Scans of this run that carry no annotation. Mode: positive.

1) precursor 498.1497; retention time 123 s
85.029 0.06
127.040 0.06
133.051 0.12
153.056 0.15
154.063 0.09
170.057 0.06
185.082 1.00
186.082 0.09
194.062 0.06
197.079 0.12
209.079 0.13
211.054 0.07
219.016 0.08
227.085 0.07
259.067 0.08
281.105 0.13
299.113 0.06
317.080 0.06
317.121 0.08
347.132 0.06
453.131 0.07
498.149 0.63

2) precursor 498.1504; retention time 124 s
85.028 0.05
115.040 0.07
133.049 0.13
153.052 0.16
154.065 0.06
170.061 0.08
185.081 1.00
186.084 0.12
209.083 0.22
210.089 0.06
224.040 0.05
227.092 0.09
259.072 0.09
281.102 0.15
301.060 0.05
313.055 0.05
317.081 0.05
317.126 0.07
347.129 0.05
453.145 0.06
491.337 0.05
498.153 0.89

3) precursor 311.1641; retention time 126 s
89.103 0.10
120.049 0.07
121.061 0.09
133.045 0.08
149.127 0.08
156.078 0.09
178.989 0.08
207.082 0.16
211.110 0.12
212.129 0.11
228.000 0.08
237.065 0.07
252.963 0.08
268.120 0.08
280.315 0.08
285.150 0.09
292.084 0.08
293.102 0.07
300.016 0.11
301.085 0.07
309.175 0.15
311.160 1.00

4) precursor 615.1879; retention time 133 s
116.067 0.01
167.940 0.01
171.004 0.01
202.154 0.01
301.073 0.11
336.078 0.01
336.986 0.01
337.104 1.00
338.110 0.17
339.109 0.02
339.173 0.02
462.052 0.01
495.095 0.01

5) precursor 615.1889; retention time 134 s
171.107 0.01
176.121 0.01
269.136 0.01
281.087 0.02
299.930 0.02
301.077 0.14
334.976 0.01
335.153 0.01
337.030 0.02
337.103 1.00
337.206 0.01
338.108 0.22
339.103 0.02
339.141 0.02
341.141 0.02
341.198 0.01
357.183 0.02
375.011 0.02
421.085 0.02
427.135 0.02
474.129 0.02
570.167 0.01

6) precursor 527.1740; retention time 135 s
133.094 0.04
149.061 0.03
167.035 0.03
181.051 0.03
205.075 0.04
210.100 0.03
235.026 0.03
253.105 0.04
267.124 0.04
267.161 0.05
281.136 0.04
284.114 0.04
306.092 0.05
329.085 0.04
337.107 0.14
338.100 0.07
402.038 0.04
467.146 0.07
494.217 0.04
497.111 0.03
509.155 0.03
527.173 1.00

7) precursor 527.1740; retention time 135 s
153.087 0.05
181.068 0.06
195.012 0.05
199.085 0.07
204.079 0.05
220.074 0.12
236.024 0.04
251.095 0.05
269.098 0.04
275.077 0.05
338.111 0.06
385.130 0.05
411.058 0.07
452.145 0.05
466.188 0.06
467.140 0.09
468.151 0.05
471.150 0.06
494.108 0.05
511.216 0.06
525.112 0.06
527.174 1.00

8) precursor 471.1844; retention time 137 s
136.085 0.03
163.036 0.03
177.052 0.03
179.003 0.03
193.049 0.04
213.069 0.03
215.013 0.04
225.071 0.04
232.026 0.04
234.083 0.14
243.039 0.03
259.075 0.04
283.151 0.02
317.147 0.03
325.159 0.03
334.184 0.03
438.170 0.02
442.171 0.04
446.157 0.03
469.175 0.05
469.205 0.05
471.186 1.00

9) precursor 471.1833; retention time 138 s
140.068 0.04
151.084 0.04
182.013 0.04
182.078 0.06
182.130 0.04
185.042 0.05
201.001 0.04
232.070 0.04
234.088 0.19
235.083 0.05
243.085 0.08
247.098 0.05
277.103 0.04
334.131 0.04
337.104 0.04
357.232 0.04
361.100 0.04
393.089 0.04
423.089 0.04
469.154 0.04
469.236 0.07
471.183 1.00

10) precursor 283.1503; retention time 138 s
87.047 0.03
97.129 0.04
114.066 0.03
137.058 0.03
139.045 0.03
154.085 0.03
189.060 0.04
195.051 0.03
197.079 0.03
198.078 0.03
207.154 0.03
233.948 0.03
253.076 0.03
264.157 0.03
265.111 0.04
265.142 0.08
266.148 0.04
277.084 0.03
280.262 0.03
281.100 0.04
281.135 0.12
283.152 1.00

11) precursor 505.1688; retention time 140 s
99.962 0.07
141.070 0.09
159.090 0.07
164.065 0.12
177.027 0.08
213.052 0.07
222.110 0.07
223.020 0.10
265.136 0.11
277.138 0.07
314.116 0.09
337.100 0.14
340.096 0.11
359.094 0.07
360.199 0.09
393.760 0.11
426.145 0.09
454.001 0.12
503.148 0.11
503.180 0.09
503.231 0.09
505.166 1.00

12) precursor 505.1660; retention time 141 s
91.036 0.11
137.058 0.08
151.035 0.08
181.048 0.12
199.103 0.07
246.087 0.11
251.120 0.07
269.069 0.06
272.993 0.07
283.094 0.07
297.126 0.09
323.162 0.07
370.134 0.10
405.133 0.08
415.277 0.08
417.093 0.08
478.058 0.09
488.782 0.09
490.138 0.06
502.663 0.07
503.195 0.16
505.173 1.00

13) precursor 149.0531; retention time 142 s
95.051 0.17
105.034 1.00
112.027 0.06
134.095 0.12
135.055 0.11

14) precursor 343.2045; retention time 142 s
105.033 0.28
106.037 0.08
143.098 0.05
151.114 0.06
152.868 0.05
154.129 0.05
163.076 1.00
164.082 0.11
181.049 0.31
202.107 0.14
222.131 0.06
229.065 0.05
233.108 0.06
243.150 0.20
277.038 0.05
291.990 0.07
303.165 0.06
309.100 0.10
315.113 0.07
321.194 0.06
341.186 0.15
343.203 0.11

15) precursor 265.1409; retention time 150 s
105.033 0.12
117.069 0.03
130.040 0.03
131.088 0.03
149.089 0.04
171.114 0.03
175.024 0.04
176.007 0.03
189.092 0.06
190.095 0.03
191.090 0.04
202.082 0.03
207.100 0.59
208.099 0.06
209.116 0.04
211.099 0.03
215.025 0.07
220.927 0.04
221.155 0.03
249.112 0.05
256.097 0.09
265.139 1.00

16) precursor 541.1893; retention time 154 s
156.011 0.06
163.081 0.04
205.044 0.04
227.120 0.04
253.074 0.03
256.140 0.05
267.092 0.07
269.065 0.06
328.979 0.05
329.081 0.11
330.093 0.03
337.103 0.08
406.190 0.04
433.174 0.04
473.139 0.03
477.771 0.04
479.184 0.04
498.487 0.04
507.493 0.05
517.519 0.04
523.271 0.05
541.191 1.00

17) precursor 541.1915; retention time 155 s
156.011 0.09
162.077 0.05
169.056 0.05
181.049 0.06
205.116 0.05
230.165 0.05
236.067 0.05
267.148 0.11
299.150 0.06
301.076 0.06
337.101 0.13
338.112 0.07
399.073 0.06
407.049 0.06
421.138 0.07
481.163 0.05
490.935 0.05
507.505 0.10
523.281 0.07
539.192 0.06
539.217 0.05
541.187 1.00

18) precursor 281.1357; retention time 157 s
93.031 0.03
99.046 0.04
107.048 0.03
109.077 0.02
139.034 0.02
149.057 0.04
150.064 0.04
151.080 0.03
155.098 0.03
160.991 0.06
165.089 0.06
190.132 0.02
215.059 0.03
241.077 0.03
244.129 0.02
251.104 0.04
251.127 0.08
253.061 0.03
265.154 0.04
266.159 0.04
275.080 0.03
281.135 1.00

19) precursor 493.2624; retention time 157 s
111.039 0.10
139.037 0.10
151.039 0.14
153.125 0.18
163.063 0.10
169.050 0.14
181.054 0.17
226.110 0.10
235.084 0.17
237.031 0.12
249.070 0.13
265.106 0.17
267.158 0.43
281.133 0.32
295.086 0.12
296.261 0.15
337.101 0.13
365.140 0.11
389.091 0.10
435.221 0.35
491.281 0.17
493.266 1.00

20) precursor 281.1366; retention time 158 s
101.058 0.05
109.069 0.05
123.041 0.05
127.113 0.06
133.102 0.05
165.093 0.06
183.115 0.04
185.037 0.05
186.968 0.05
195.104 0.06
203.070 0.08
220.871 0.05
221.087 0.05
224.035 0.04
233.068 0.07
240.111 0.05
251.124 0.15
255.109 0.05
258.911 0.05
265.137 0.08
277.035 0.05
281.135 1.00

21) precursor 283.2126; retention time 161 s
112.087 0.88
113.090 0.07
121.029 0.01
123.041 0.04
146.858 0.01
147.057 0.01
155.103 0.01
156.016 0.02
223.198 0.01
225.113 0.02
248.850 0.01
249.146 0.01
251.124 0.01
259.100 0.02
261.135 0.01
265.129 0.01
266.149 0.01
266.191 0.03
281.134 0.01
281.183 0.01
281.693 0.01
283.212 1.00

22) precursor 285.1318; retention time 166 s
80.905 0.10
112.087 0.14
116.072 0.13
133.100 0.08
135.085 0.10
149.102 0.15
151.042 0.23
177.156 0.09
191.055 0.08
196.062 0.09
206.165 0.08
211.074 0.11
211.095 0.20
217.063 0.08
232.114 0.11
238.994 0.11
250.160 0.09
267.157 0.11
269.138 0.09
277.103 0.09
283.210 0.12
285.132 1.00

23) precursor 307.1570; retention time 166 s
132.083 0.06
134.073 0.07
136.966 0.06
137.955 0.07
138.091 0.09
141.089 0.06
143.007 0.08
145.100 0.07
151.069 0.06
153.015 0.06
164.066 0.13
167.068 0.06
175.827 0.11
202.076 0.06
205.041 0.08
221.089 0.07
224.073 0.08
230.121 0.06
243.104 0.06
291.171 0.08
305.132 0.11
307.152 1.00

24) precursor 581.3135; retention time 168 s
181.047 0.08
219.105 0.04
252.160 0.05
262.117 0.04
265.142 0.21
267.156 1.00
268.155 0.12
273.993 0.05
323.192 0.05
337.104 0.61
338.106 0.12
339.084 0.06
339.177 0.05
343.079 0.04
351.072 0.05
367.162 0.04
376.065 0.09
523.271 0.14
524.277 0.05
525.100 0.05
578.226 0.08
581.315 0.25

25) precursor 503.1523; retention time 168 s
86.100 0.08
115.031 0.07
139.069 0.10
165.128 0.08
173.136 0.08
181.051 0.15
205.055 0.11
221.074 0.07
239.070 0.09
242.033 0.08
246.138 0.07
258.000 0.07
267.160 0.15
288.094 0.08
299.089 0.07
323.115 0.08
359.070 0.08
376.025 0.07
405.141 0.10
430.113 0.08
500.291 0.11
503.150 1.00

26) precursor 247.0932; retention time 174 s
84.960 0.09
96.051 0.08
97.015 0.07
107.007 0.06
111.081 0.07
115.111 0.07
132.995 0.08
153.088 0.06
156.061 0.11
173.114 0.06
175.023 0.11
185.027 0.07
199.189 0.07
201.020 0.07
205.102 0.13
218.074 0.06
221.049 0.07
228.193 0.07
236.079 0.08
242.023 0.08
245.115 0.09
247.090 1.00

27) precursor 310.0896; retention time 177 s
121.066 1.00
149.063 0.38
153.101 0.37
161.009 0.46
169.096 0.38
173.060 0.41
181.061 0.46
188.990 0.37
196.035 0.41
207.056 0.44
217.090 0.44
225.107 0.38
227.054 0.51
237.035 0.41
245.080 0.47
263.087 0.91
263.158 0.35
280.178 0.62
291.170 0.81
307.786 0.43
308.155 1.00
308.202 0.49

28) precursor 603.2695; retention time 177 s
181.050 0.02
209.047 0.04
227.058 0.13
245.070 0.37
246.073 0.04
263.080 0.42
264.084 0.06
265.084 0.01
267.071 0.01
281.089 0.02
415.163 1.00
416.167 0.23
417.171 0.02
433.173 0.05

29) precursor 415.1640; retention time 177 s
149.056 0.03
159.089 0.03
169.090 0.03
171.035 0.03
173.061 0.03
189.043 0.04
205.085 0.02
207.101 0.02
209.047 0.09
227.059 0.21
245.070 0.48
246.074 0.09
263.043 0.03
263.082 0.55
264.086 0.07
281.090 0.05
330.109 0.03
377.130 0.02
383.160 0.02
413.205 0.05
413.260 0.05
415.162 1.00

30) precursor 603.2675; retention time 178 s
181.049 0.07
205.086 0.03
207.064 0.05
211.092 0.03
227.058 0.27
228.062 0.05
245.071 0.40
263.081 0.44
264.084 0.04
266.101 0.04
291.117 0.04
307.153 0.03
337.108 0.04
343.103 0.03
365.153 0.03
401.123 0.03
415.164 1.00
416.168 0.31
420.235 0.04
429.191 0.04
430.194 0.05
433.169 0.04

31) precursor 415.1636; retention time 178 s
115.054 0.10
120.977 0.10
149.040 0.11
173.140 0.11
197.024 0.12
197.056 0.11
209.060 0.21
219.147 0.10
227.061 0.25
233.078 0.13
234.076 0.13
245.074 0.69
261.189 0.12
263.079 0.43
269.074 0.09
289.077 0.10
341.078 0.10
396.203 0.10
413.182 0.14
413.245 0.13
413.276 0.10
415.162 1.00

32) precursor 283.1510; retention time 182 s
107.052 0.07
114.065 0.07
116.064 0.04
132.062 0.08
133.064 0.06
134.067 0.06
144.113 0.06
145.063 0.05
149.102 0.05
160.084 0.04
161.099 0.07
175.077 0.06
175.109 0.09
225.114 0.04
231.102 0.04
252.169 0.05
255.087 0.04
261.043 0.04
262.178 0.06
267.177 0.05
281.143 0.05
283.151 1.00

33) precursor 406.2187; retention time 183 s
107.048 0.03
133.087 0.12
144.080 0.06
157.127 0.02
166.091 0.08
175.093 0.02
177.091 0.03
180.905 0.03
188.103 0.05
188.791 0.02
210.115 0.04
233.073 0.03
240.105 0.02
242.158 0.02
266.095 0.03
298.167 0.02
376.218 0.02
395.227 0.06
398.693 0.02
403.704 0.06
404.204 0.04
406.216 1.00

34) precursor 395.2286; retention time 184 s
83.051 0.10
89.060 1.00
108.145 0.14
124.080 0.16
133.068 0.20
133.088 0.57
135.107 0.11
146.092 0.10
166.092 0.51
177.110 0.20
188.104 0.23
230.158 0.12
249.111 0.10
262.132 0.11
262.159 0.20
276.151 0.18
278.124 0.14
287.096 0.15
305.317 0.10
362.135 0.11
375.226 0.11
393.184 0.24

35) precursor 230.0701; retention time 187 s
77.038 0.02
95.049 0.03
100.988 0.02
105.033 0.59
106.038 0.06
117.000 0.01
146.019 0.01
149.060 0.19
150.063 0.13
160.990 0.07
163.029 0.08
179.000 0.13
181.038 0.04
197.012 0.19
198.013 0.02
207.054 0.07
211.095 0.01
212.100 0.03
215.023 0.41
216.026 0.06
225.065 0.07
230.070 1.00

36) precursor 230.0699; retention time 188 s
77.037 0.03
95.049 0.02
100.991 0.01
105.034 0.58
106.037 0.08
119.004 0.01
145.016 0.04
149.059 0.18
150.064 0.10
151.066 0.02
160.991 0.05
163.029 0.07
179.002 0.14
181.039 0.05
197.014 0.25
207.054 0.06
210.807 0.01
212.102 0.03
215.023 0.38
216.024 0.02
225.066 0.12
230.070 1.00

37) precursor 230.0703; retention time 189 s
95.053 0.04
105.033 0.76
106.039 0.03
146.023 0.05
149.058 0.26
150.061 0.20
160.990 0.08
163.028 0.10
165.092 0.04
177.050 0.03
178.999 0.14
181.039 0.05
183.040 0.03
197.013 0.36
198.014 0.04
207.043 0.05
211.052 0.03
212.101 0.09
215.024 0.51
216.029 0.07
225.065 0.09
230.069 1.00

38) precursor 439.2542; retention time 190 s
89.060 0.16
124.082 0.02
133.087 0.14
144.078 0.05
149.061 0.03
155.089 0.03
166.092 0.09
177.114 0.11
188.104 0.14
189.114 0.04
210.119 0.07
215.021 0.03
221.138 0.03
232.131 0.03
233.079 1.00
283.025 0.06
336.148 0.02
336.182 0.03
386.244 0.02
428.767 0.02
437.251 0.10
439.260 0.07

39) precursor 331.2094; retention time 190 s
97.068 0.03
115.037 0.02
122.031 0.03
125.084 0.03
149.059 0.49
149.088 0.03
172.098 0.03
191.044 0.03
219.137 0.03
223.111 0.02
224.056 0.02
225.078 0.03
230.067 0.05
242.055 0.02
247.083 0.03
266.070 0.03
284.164 0.03
285.065 0.02
297.203 0.03
301.130 0.02
329.196 0.09
331.210 1.00

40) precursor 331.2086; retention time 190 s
89.059 0.01
105.031 0.02
124.109 0.01
132.080 0.01
135.005 0.01
143.070 0.01
149.060 0.44
150.062 0.08
167.069 0.02
180.006 0.01
184.077 0.01
191.031 0.02
196.059 0.01
218.078 0.02
227.127 0.02
233.122 0.01
273.160 0.01
293.184 0.01
311.165 0.01
329.152 0.01
329.190 0.05
331.209 1.00

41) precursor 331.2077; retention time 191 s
84.078 0.05
103.037 0.05
105.034 0.10
107.085 0.05
149.034 0.08
149.059 0.99
150.062 0.14
157.069 0.09
163.146 0.04
206.085 0.06
207.108 0.04
238.085 0.05
243.100 0.06
249.115 0.05
255.920 0.04
276.061 0.05
277.211 0.05
303.892 0.04
312.197 0.04
329.194 0.22
329.246 0.07
331.212 1.00

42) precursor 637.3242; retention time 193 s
224.132 0.13
255.107 0.07
258.137 0.07
266.144 0.09
271.142 0.16
284.149 0.12
295.185 0.08
323.144 0.17
323.177 0.09
329.157 0.11
337.084 0.13
343.165 0.56
344.169 1.00
345.170 0.18
423.155 0.06
427.128 0.07
445.122 0.08
468.239 0.09
469.254 0.20
470.255 0.09
512.236 0.19
637.322 0.69

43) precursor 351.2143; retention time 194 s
137.100 0.04
151.091 0.03
153.093 0.03
196.184 0.04
206.091 0.04
223.047 0.04
231.012 0.03
235.099 0.06
236.108 0.04
243.057 0.05
253.048 0.03
287.102 0.04
288.136 0.03
288.174 0.03
294.131 0.04
297.173 0.03
319.162 0.03
333.206 0.04
335.179 0.03
349.162 0.09
349.201 0.13
351.214 1.00

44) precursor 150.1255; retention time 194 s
93.070 0.03
104.878 0.04
105.035 0.44
131.035 0.03
132.006 0.03
134.012 0.02
135.104 0.14
150.127 1.00

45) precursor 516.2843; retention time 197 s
89.058 0.09
121.065 0.02
127.949 0.02
133.089 0.14
144.077 0.03
173.094 0.02
181.013 0.02
188.101 0.03
193.155 0.02
195.101 0.02
233.079 0.04
309.098 0.02
342.081 0.02
345.170 0.02
449.147 0.02
479.253 0.03
505.293 0.07
505.800 0.04
513.266 0.05
513.790 0.04
514.281 0.03
516.283 1.00

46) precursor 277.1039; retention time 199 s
107.050 0.06
109.111 0.07
121.111 0.05
131.084 0.05
135.090 0.03
139.111 0.03
141.068 0.04
172.094 0.04
173.000 0.04
175.032 0.04
177.048 0.03
178.065 0.05
199.156 0.04
216.050 0.04
221.101 0.04
235.126 0.05
243.103 0.05
251.071 0.04
254.086 0.06
255.049 0.05
275.161 0.05
277.101 1.00

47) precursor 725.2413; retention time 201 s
161.063 0.07
255.093 0.06
321.160 0.07
332.171 0.12
351.216 0.07
363.148 0.08
387.174 0.12
402.076 0.07
411.179 0.06
473.169 0.06
473.222 0.08
483.137 0.06
502.216 0.06
546.168 0.07
581.085 0.06
585.938 0.08
590.310 0.06
638.058 0.07
722.326 0.09
722.372 0.09
723.400 0.12
725.246 1.00

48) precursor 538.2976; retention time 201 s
89.059 0.34
95.049 0.18
102.064 0.11
133.085 0.61
140.069 0.11
177.111 0.37
178.115 0.16
181.049 0.14
188.111 0.13
243.089 0.11
256.113 0.11
265.171 0.13
294.116 0.11
309.106 0.11
323.155 0.15
337.103 0.26
338.948 0.11
353.221 0.21
441.151 0.11
520.176 0.12
535.794 0.11
538.292 1.00

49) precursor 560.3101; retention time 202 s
89.060 0.04
133.087 0.07
177.112 0.04
210.120 0.03
221.139 0.04
254.138 0.04
277.097 0.03
305.109 0.03
318.131 0.03
337.105 0.07
369.030 0.04
393.249 0.03
408.740 0.03
549.323 0.08
549.833 0.05
550.326 0.04
557.170 0.03
557.299 0.03
557.835 0.12
558.277 0.03
558.337 0.06
560.310 1.00

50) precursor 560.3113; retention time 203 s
89.059 0.08
131.069 0.05
133.061 0.03
133.084 0.06
139.010 0.03
177.110 0.04
181.048 0.04
188.104 0.04
209.127 0.04
216.134 0.04
241.105 0.03
246.075 0.04
275.079 0.04
337.103 0.10
361.082 0.03
409.106 0.03
549.320 0.15
549.834 0.05
557.303 0.11
557.823 0.06
558.330 0.12
560.312 1.00

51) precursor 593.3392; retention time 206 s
89.062 0.08
107.046 0.10
133.049 0.05
133.084 0.07
166.084 0.09
210.118 0.09
211.118 0.08
225.138 0.08
285.159 0.06
299.180 0.06
337.103 0.05
343.165 1.00
344.171 0.23
345.182 0.32
346.189 0.09
466.235 0.06
467.245 0.06
468.248 0.21
469.249 0.10
470.265 0.16
591.317 0.53
593.335 0.65

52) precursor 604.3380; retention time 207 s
109.106 0.04
133.085 0.12
188.103 0.06
215.023 0.03
221.134 0.03
254.140 0.05
289.082 0.04
289.107 0.09
290.100 0.03
337.105 0.08
365.143 0.07
402.096 0.03
418.154 0.03
593.349 0.04
593.848 0.11
601.315 0.04
601.608 0.04
601.842 0.16
602.219 0.05
602.250 0.04
602.367 0.23
604.339 1.00

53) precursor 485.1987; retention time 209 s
142.955 0.10
151.105 0.06
175.120 0.07
177.128 0.06
207.058 0.07
217.112 0.07
221.096 0.09
232.090 0.07
269.143 0.07
271.164 0.06
275.144 0.06
277.110 0.07
317.085 0.54
351.253 0.07
425.245 0.08
441.026 0.07
441.150 0.12
442.161 0.08
467.253 0.08
483.259 0.13
483.297 0.08
485.198 1.00

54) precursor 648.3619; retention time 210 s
89.063 0.08
133.088 0.03
149.059 0.02
166.090 0.04
177.116 0.02
229.135 0.02
232.128 0.02
233.077 0.02
332.158 0.03
335.187 0.05
337.104 1.00
338.109 0.12
365.142 0.02
525.488 0.03
637.379 0.02
637.867 0.02
645.350 0.02
645.427 0.02
645.895 0.09
646.135 0.02
646.392 0.05
648.364 0.36

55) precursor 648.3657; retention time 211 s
133.079 0.03
144.076 0.02
177.107 0.03
199.127 0.02
221.137 0.03
243.144 0.02
279.087 0.02
313.159 0.02
335.179 0.03
336.182 0.02
336.990 0.02
337.034 0.02
337.104 1.00
337.194 0.03
338.109 0.11
365.159 0.02
421.887 0.02
484.169 0.02
539.198 0.02
545.225 0.02
645.215 0.03
648.360 0.10

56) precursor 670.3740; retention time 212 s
89.063 0.08
133.088 0.07
134.092 0.06
165.069 0.04
224.131 0.06
276.147 0.05
281.085 0.07
311.092 0.05
312.686 0.07
319.150 0.07
338.197 0.04
350.179 0.04
358.388 0.04
369.220 0.05
463.251 0.07
481.066 0.04
545.520 0.07
659.379 0.08
659.417 0.09
667.898 0.15
668.395 0.14
670.377 1.00

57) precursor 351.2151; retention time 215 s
95.051 0.01
123.040 0.01
165.093 0.01
172.067 0.01
183.100 0.02
189.123 0.01
220.911 0.01
266.106 0.01
285.028 0.01
286.094 0.01
291.130 0.02
306.081 0.01
309.012 0.01
317.210 0.01
325.064 0.02
327.051 0.02
334.210 0.01
349.118 0.01
349.162 0.11
349.193 0.09
349.245 0.02
351.214 1.00

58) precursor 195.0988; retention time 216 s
91.057 0.09
109.099 0.06
110.973 0.06
117.037 0.07
133.091 0.10
135.041 0.08
136.930 0.07
137.096 0.10
141.982 0.06
149.126 0.08
152.950 0.06
169.131 0.07
184.956 0.05
190.963 0.06
191.055 0.13
191.940 0.07
193.076 0.08
195.097 1.00

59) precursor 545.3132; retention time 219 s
111.084 0.05
172.110 0.05
195.065 0.06
233.051 0.07
233.079 0.19
266.068 0.08
271.143 0.06
297.161 0.12
298.165 0.10
314.682 0.05
333.183 0.05
337.103 1.00
338.113 0.17
393.237 0.05
406.220 0.05
420.220 0.08
421.233 0.05
442.167 0.07
442.491 0.05
483.071 0.05
507.516 0.06
543.314 0.08

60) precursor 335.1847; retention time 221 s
105.033 0.01
131.074 0.01
137.162 0.02
149.059 0.04
150.061 0.02
173.068 0.02
195.064 0.02
202.933 0.01
207.111 0.02
213.128 0.01
244.088 0.02
261.132 0.01
273.199 0.01
284.112 0.02
285.074 0.02
291.120 0.02
305.148 0.02
315.237 0.02
323.326 0.01
333.159 0.04
333.204 0.01
335.182 1.00

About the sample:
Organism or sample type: Homo sapiens
MS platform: maXis
Run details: material: feces
Data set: Danone fermentation study
Tags: fecal, fermentation, fermented foods
